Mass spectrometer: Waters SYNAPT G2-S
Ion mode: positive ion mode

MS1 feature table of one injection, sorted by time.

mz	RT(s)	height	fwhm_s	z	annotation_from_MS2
339.289	802	6.8e2	6	-
593.338	802	2.3e3	6	1
797.534	802	8.9e2	4	1
927.721	802	1.3e3	4	-
615.321	802	9.2e2	9	-
641.550	803	4.4e3	95	-
468.386	803	8.3e2	2	-
929.736	803	7.3e2	11	-
837.545	803	6.9e2	2	-
928.537	803	6.4e2	9	1
901.524	804	9.2e2	2	-
621.334	804	8.0e2	5	-
886.548	804	2.1e3	12	-
838.559	804	1.0e3	7	-
815.550	804	7.2e2	5	-
361.366	804	8.5e2	7	-
405.360	804	7.2e2	7	-
589.480	804	6.6e2	19	-
360.363	807	3.2e3	10	-
656.568	807	8.8e2	19	-
632.557	809	7.2e2	10	-
651.534	810	1.2e3	17	-
838.548	810	7.1e2	5	-
927.530	812	1.4e3	23	-
771.505	812	6.8e2	7	-
526.430	814	7.5e2	15	-
658.511	814	6.8e2	16	-
601.520	814	8.6e2	9	-
591.496	814	7.0e2	15	-
931.529	815	1.0e3	29	-
929.744	817	9.2e2	3	-
570.457	817	7.5e2	10	-
815.550	817	8.9e2	4	-
772.515	817	8.0e2	4	-
927.518	817	1.0e3	7	-
367.338	817	6.5e2	4	-
179.071	817	6.5e2	10	-
363.311	818	8.3e2	13	-
928.722	818	6.9e2	6	-
643.552	818	6.7e2	4	-
161.060	818	1.2e4	30	1
133.065	818	2.9e3	31	-
889.576	820	1.1e3	6	1
888.561	820	1.0e3	12	-
229.086	820	8.2e2	7	-
593.339	821	1.4e3	9	1
836.537	822	1.2e3	9	-
702.535	822	6.6e2	11	-
268.264	823	7.3e2	15	-
430.389	825	7.5e2	21	-
928.524	825	7.3e2	8	-
593.335	825	9.9e2	5	-
614.484	825	9.7e2	23	-
913.562	825	9.1e2	5	1
615.496	825	8.6e2	7	1
909.709	825	8.5e2	7	-
329.249	826	6.3e2	7	-
925.531	827	1.3e3	5	-
654.563	827	7.7e2	5	-
651.534	827	1.2e3	36	-
369.352	827	8.9e2	20	-
815.571	827	7.4e2	3	-
625.365	828	2.7e3	11	-
883.701	828	6.3e2	4	-
229.086	828	9.1e2	16	-
912.728	828	6.3e2	4	-
792.670	828	8.1e2	26	-
229.087	828	7.9e2	4	-
614.495	828	7.1e2	9	-
494.392	828	6.9e2	26	-
840.569	828	6.3e2	13	-
626.368	829	9.8e2	9	1
361.366	829	7.7e2	3	-
764.638	829	7.5e2	47	-
746.562	829	6.3e2	13	-
932.530	829	8.1e2	10	-
963.800	830	7.7e2	2	1
798.536	830	7.0e2	17	-
927.711	830	1.2e3	1	-
928.536	830	9.5e2	4	-
771.504	830	9.4e2	4	-
268.264	830	7.7e2	9	-
767.658	830	1.5e3	3	-
834.524	830	1.3e3	9	-
647.347	830	1.2e3	18	1
794.684	830	8.1e2	8	-
885.713	830	7.4e2	9	-
279.232	830	7.0e2	18	-
482.405	830	6.4e2	16	-
493.388	830	1.3e3	23	-
789.541	831	7.2e2	2	-
928.734	831	6.3e2	6	-
312.363	831	7.1e2	6	-
911.736	832	8.8e2	11	1
945.783	832	6.6e2	9	-
887.561	835	2.9e3	23	1
889.583	835	1.2e3	6	1
928.525	835	8.7e2	9	-
863.562	835	7.7e2	7	-
864.571	835	7.2e2	14	-
787.592	836	6.7e2	9	-
642.553	838	1.9e3	87	1
835.527	838	6.9e2	11	-
607.354	838	2.3e3	6	-
798.529	838	1.0e3	14	1
928.721	838	1.0e3	19	-
789.548	838	9.5e2	11	-
794.686	838	9.0e2	6	1
928.551	838	7.2e2	4	-
840.573	838	9.4e2	2	-
839.566	838	8.5e2	2	-
400.379	838	6.8e2	13	-
270.279	840	1.9e3	10	-
551.504	840	1.2e3	24	-
629.337	840	1.2e3	8	1
608.358	840	9.1e2	9	-
927.735	840	1.0e3	10	-
384.334	840	7.7e2	6	-
772.614	840	7.2e2	22	-
929.748	842	7.5e2	25	-
599.503	842	6.5e2	36	-
605.542	843	5.1e3	122	-
798.533	843	1.1e3	20	-
911.727	843	8.8e2	15	-
908.538	843	7.4e2	4	-
493.390	844	1.4e3	8	-
810.520	844	1.1e3	9	-
606.546	845	1.2e3	28	-
631.495	845	7.6e2	8	-
826.558	845	6.9e2	21	-
383.331	846	1.9e3	58	-
771.521	846	9.9e2	4	-
838.569	846	7.3e2	9	-
603.535	846	5.3e4	124	1
909.546	846	1.3e4	48	1
885.546	846	6.5e3	51	1
766.655	846	2.8e3	58	1
797.531	846	2.0e3	25	-
792.670	846	1.0e3	14	-
902.524	846	9.0e2	20	-
606.541	846	8.5e2	11	-
269.227	846	6.9e2	16	-
576.509	846	6.5e2	20	-
629.549	846	7.5e4	64	1
911.560	846	1.3e4	39	1	C47H85O13P [M+Na]+
653.550	846	3.7e3	26	-
925.518	846	2.8e3	37	1
928.535	846	1.6e3	29	-
834.527	846	1.5e3	11	-
229.086	846	9.4e2	9	-
591.531	846	7.8e2	7	-
663.453	846	7.1e2	7	-
935.559	846	6.9e2	24	-
601.519	849	9.2e2	12	-
505.389	849	6.6e2	8	-
859.531	849	6.4e2	34	-
655.565	850	2.6e3	40	-
907.529	850	9.0e2	23	-
772.516	850	7.1e2	24	-
301.211	850	6.6e2	8	-
927.532	850	3.3e3	31	-
901.519	850	1.6e3	16	-
928.726	850	1.1e3	8	-
929.536	850	7.8e2	13	-
947.500	850	7.5e2	13	-
628.496	850	7.1e2	5	-
839.554	850	6.8e2	7	-
933.542	851	1.9e3	23	-
836.542	851	1.3e3	26	-
840.573	851	1.0e3	22	1
467.373	853	1.1e3	44	1
738.623	853	8.2e2	39	1
656.568	854	1.4e3	24	-
591.498	854	6.4e2	15	-
813.547	854	2.2e3	36	-
911.723	854	1.1e3	7	-
647.347	854	8.6e2	7	-
793.671	854	6.7e2	14	-
343.296	854	6.4e2	14	-
628.502	854	6.3e2	19	-
342.308	854	6.3e2	17	-
909.716	855	8.1e2	37	-
810.525	855	7.3e2	20	-
927.722	856	1.3e3	22	-
814.557	856	3.0e3	19	1
625.364	856	1.4e3	23	-
771.610	856	1.4e3	23	-
888.566	856	1.2e3	10	-
934.544	856	9.0e2	33	-
937.575	856	8.1e2	4	1
654.553	857	1.7e3	71	-
837.548	857	7.2e2	11	-
771.513	858	1.2e3	44	-
929.737	859	1.1e3	33	1
794.688	859	6.4e2	10	-
430.388	859	6.9e2	18	-
283.264	859	6.7e2	11	-
949.513	859	6.3e2	16	-
642.555	859	1.7e3	9	-
927.727	859	1.2e3	5	-
838.558	859	1.1e3	20	-
835.529	859	8.0e2	26	-
789.551	859	7.3e2	6	-
797.628	859	6.8e2	10	-
931.528	860	1.8e3	34	-
963.795	860	8.3e2	6	-
923.564	860	7.6e2	10	-
576.570	860	7.0e2	15	-
301.285	860	6.5e2	21	-
935.564	860	6.5e2	10	-
629.337	860	6.3e2	3	-
815.558	860	1.2e3	11	-
901.528	860	1.0e3	5	1
933.529	860	6.6e2	9	-
607.354	862	1.5e3	8	1
656.559	862	6.6e2	5	-
797.535	864	6.6e2	4	-
601.522	865	6.4e2	2	-
182.191	865	1.6e3	63	1
928.726	865	1.0e3	3	-
654.557	866	9.0e2	2	-
930.743	866	6.6e2	4	-
886.557	866	8.8e2	4	-
441.297	866	6.6e2	7	-
688.156	866	1.2e3	12	1
928.710	866	6.7e2	1	-
667.527	867	9.3e2	5	-
659.499	867	7.4e2	6	-
685.516	867	1.0e3	6	-
911.732	867	9.3e2	12	-
641.543	867	7.4e2	3	-
787.586	867	7.3e2	3	-
669.547	868	8.2e2	3	1
683.499	868	1.2e3	6	-
365.105	868	8.5e2	2	-
885.551	869	1.1e3	5	-
669.541	869	7.4e2	6	1
365.276	869	9.3e2	8	-
929.746	869	7.5e2	3	-
393.306	869	6.5e2	6	-
365.279	870	9.3e2	6	-
1034.382	870	1.7e3	6	-
98.976	870	3.6e3	7	-
339.228	871	7.6e2	6	-
517.694	872	1.2e3	7	2
187.144	872	8.2e2	7	-
140.003	872	6.6e2	5	-
1030.351	872	8.3e3	9	1
515.679	872	4.8e3	6	2
1035.382	872	9.0e2	6	-
510.692	872	7.9e2	3	-
812.082	874	1.5e3	4	-
261.127	874	2.1e3	4	-
508.003	874	1.8e3	6	-
792.106	874	8.9e2	3	-
418.578	874	8.3e2	4	-
806.071	874	7.9e2	4	-
308.091	874	6.3e2	4	-
768.122	875	2.4e4	6	1
384.564	875	3.8e3	7	2
136.062	875	1.4e3	4	-
1002.660	875	1.2e3	2	-
428.037	875	4.8e3	6	-
159.059	875	1.3e3	5	-
1002.502	875	9.3e2	2	-
790.104	875	5.1e3	5	1
836.147	875	2.3e3	7	1
1196.798	875	1.3e3	2	-
380.119	878	3.0e3	7	-
366.139	878	1.8e3	7	-
760.230	878	1.2e3	5	-
204.087	879	1.5e3	6	-
1172.585	879	1.2e3	4	-
759.229	880	3.0e3	10	-
384.565	897	8.2e2	3	-
